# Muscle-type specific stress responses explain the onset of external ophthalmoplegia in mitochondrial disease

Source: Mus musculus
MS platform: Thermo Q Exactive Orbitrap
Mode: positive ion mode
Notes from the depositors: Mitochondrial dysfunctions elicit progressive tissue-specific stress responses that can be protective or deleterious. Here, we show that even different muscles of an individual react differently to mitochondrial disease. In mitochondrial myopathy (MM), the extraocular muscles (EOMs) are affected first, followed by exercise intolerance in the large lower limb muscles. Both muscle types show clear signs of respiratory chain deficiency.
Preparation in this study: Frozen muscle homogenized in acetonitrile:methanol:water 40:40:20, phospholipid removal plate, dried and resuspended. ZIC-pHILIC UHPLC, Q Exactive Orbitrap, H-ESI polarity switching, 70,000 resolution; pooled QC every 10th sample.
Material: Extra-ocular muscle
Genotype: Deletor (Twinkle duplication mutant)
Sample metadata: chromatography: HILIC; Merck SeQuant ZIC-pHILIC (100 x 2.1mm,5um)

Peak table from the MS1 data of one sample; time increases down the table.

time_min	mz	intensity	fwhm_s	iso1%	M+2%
1.96	132.077	1.1e5	13	-	-
1.98	202.107	8.2e4	104	-	-
2.00	323.528	1.6e5	8	68	-
2.01	79.495	1.1e6	6	-	-
2.01	79.494	4.4e5	5	-	-
2.01	328.199	2.3e5	5	52	-
2.01	472.435	1.4e5	7	-	-
2.01	384.916	7.6e4	6	-	-
2.03	290.189	4.9e5	8	60	-
2.03	492.323	4.5e5	10	28	-
2.03	416.373	2.9e5	15	-	-
2.03	570.509	1.6e5	9	27	-
2.03	598.540	1.4e5	7	-	-
2.03	441.393	1.4e5	5	-	-
2.03	304.864	1.1e5	5	-	-
2.05	357.214	8.5e5	8	34	-
2.05	350.206	8.1e5	7	46	-
2.05	434.780	8.0e5	14	60	-
2.05	515.289	5.5e5	13	-	-
2.05	444.404	2.8e5	14	-	-
2.05	708.511	2.7e5	9	-	-
2.05	491.795	2.6e5	7	72	-
2.05	647.457	2.3e5	8	61	-
2.05	641.376	1.7e5	6	-	-
2.05	410.265	1.5e5	8	-	-
2.05	332.185	1.3e5	15	-	-
2.05	365.212	1.2e5	6	-	-
2.05	576.372	1.2e5	5	-	-
2.07	416.267	3.0e5	12	-	-
2.07	75.607	1.8e5	7	-	-
2.07	363.190	1.5e5	8	-	-
2.07	82.499	1.1e5	6	-	-
2.07	333.206	1.0e5	6	-	-
2.09	141.066	7.4e5	14	-	-
2.09	498.803	3.4e5	9	-	-
2.09	460.293	3.2e5	14	-	-
2.09	343.701	1.8e5	5	-	-
2.09	294.861	1.8e5	6	-	-
2.09	413.362	1.3e5	8	-	-
2.11	159.076	2.1e6	21	-	-
